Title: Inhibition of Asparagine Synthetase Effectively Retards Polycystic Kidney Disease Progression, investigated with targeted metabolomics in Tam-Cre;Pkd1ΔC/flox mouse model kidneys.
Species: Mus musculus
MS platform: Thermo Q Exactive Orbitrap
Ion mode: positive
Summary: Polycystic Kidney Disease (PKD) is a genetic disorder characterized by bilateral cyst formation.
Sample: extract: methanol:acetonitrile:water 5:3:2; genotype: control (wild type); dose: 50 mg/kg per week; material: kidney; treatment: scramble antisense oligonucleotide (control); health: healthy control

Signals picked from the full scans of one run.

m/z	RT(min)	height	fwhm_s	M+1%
128.082	3.54	7.6e4	7	-
430.381	3.54	8.1e4	6	-
706.496	3.55	1.7e5	12	57
797.162	3.55	1.6e5	4	-
799.160	3.55	8.9e4	4	-
568.478	3.55	8.8e4	2	-
805.267	3.55	8.8e4	4	70
804.266	3.55	8.8e4	4	-
485.381	3.55	8.8e4	7	-
640.195	3.55	7.6e4	4	54
802.248	3.55	2.3e5	4	-
137.082	3.55	1.5e5	2	-
142.134	3.55	9.7e4	2	-
117.066	3.55	9.6e4	3	-
147.067	3.55	7.6e4	9	-
781.188	3.56	8.4e5	5	-
86.249	3.56	1.9e5	4	-
804.245	3.56	1.0e5	4	-
798.162	3.56	9.7e4	4	-
743.194	3.56	7.9e4	3	52
110.522	3.57	1.3e5	3	-
782.189	3.58	5.9e5	4	72
685.436	3.58	3.6e5	11	-
741.195	3.58	1.9e5	4	56
803.249	3.58	1.7e5	4	-
175.098	3.58	1.7e5	4	-
781.228	3.58	1.4e5	4	-
86.360	3.58	1.1e5	4	-
480.426	3.58	1.0e5	7	-
941.706	3.58	7.5e4	11	67
524.452	3.58	7.5e4	2	-
97.076	3.60	1.1e6	5	-
148.087	3.60	1.8e5	9	-
110.522	3.61	1.3e5	5	-
371.358	3.61	7.4e4	11	-
128.118	3.61	1.2e6	5	-
686.439	3.61	1.8e5	9	-
107.061	3.64	3.2e5	6	-
139.098	3.64	8.2e4	2	-
369.352	3.64	1.8e6	12	28
110.071	3.64	1.5e6	13	-
128.118	3.64	1.4e6	3	-
123.079	3.64	1.2e6	2	-
126.103	3.64	1.1e6	6	-
163.098	3.64	1.1e6	25	-
101.071	3.64	9.4e5	12	-
153.113	3.64	7.7e5	17	-
98.071	3.64	4.2e5	6	-
96.068	3.64	3.7e5	4	-
167.129	3.64	3.3e5	18	-
125.071	3.64	2.6e5	6	-
167.093	3.64	2.5e5	15	-
109.076	3.64	2.5e5	16	-
192.124	3.64	1.9e5	16	-
179.129	3.64	1.7e5	12	-
194.140	3.64	1.6e5	17	-
180.124	3.64	1.4e5	7	-
170.092	3.64	1.2e5	5	-
149.095	3.64	1.1e5	6	-
104.107	3.64	1.0e5	3	-
176.093	3.64	9.8e4	6	-
84.056	3.64	9.0e4	6	-
156.077	3.64	8.2e4	17	-
119.082	3.64	7.6e4	5	-
100.063	3.65	2.2e5	4	-
72.044	3.65	1.3e5	6	-
358.277	3.65	1.6e5	4	22
79.029	3.65	1.2e5	10	-
124.083	3.65	8.0e4	6	-
110.522	3.67	9.6e4	2	-
135.067	3.68	7.2e4	9	-
87.092	3.68	1.7e6	8	4
97.076	3.68	1.4e6	4	-
111.092	3.68	9.6e5	8	-
112.087	3.68	8.0e5	17	5
122.071	3.68	6.9e5	6	-
95.061	3.68	6.1e5	6	-
151.098	3.68	5.1e5	16	6
149.082	3.68	4.3e5	6	-
113.107	3.68	4.2e5	3	-
138.103	3.68	4.2e5	6	-
136.087	3.68	4.1e5	6	10
96.056	3.68	2.6e5	4	-
100.040	3.68	2.3e5	2	-
169.145	3.68	2.3e5	18	-
125.107	3.68	2.2e5	3	-
82.048	3.68	2.0e5	6	-
108.068	3.68	1.9e5	5	-
178.109	3.68	1.7e5	18	-
190.109	3.68	1.6e5	18	-
121.064	3.68	1.6e5	6	-
175.098	3.68	1.6e5	6	-
135.079	3.68	1.4e5	6	-
141.085	3.68	1.1e5	2	-
196.156	3.68	1.0e5	15	-
204.124	3.68	9.7e4	14	-
585.271	3.69	9.5e4	3	34
179.093	3.70	5.5e5	4	-
391.284	3.72	1.3e6	3	32
413.266	3.72	7.8e5	3	30
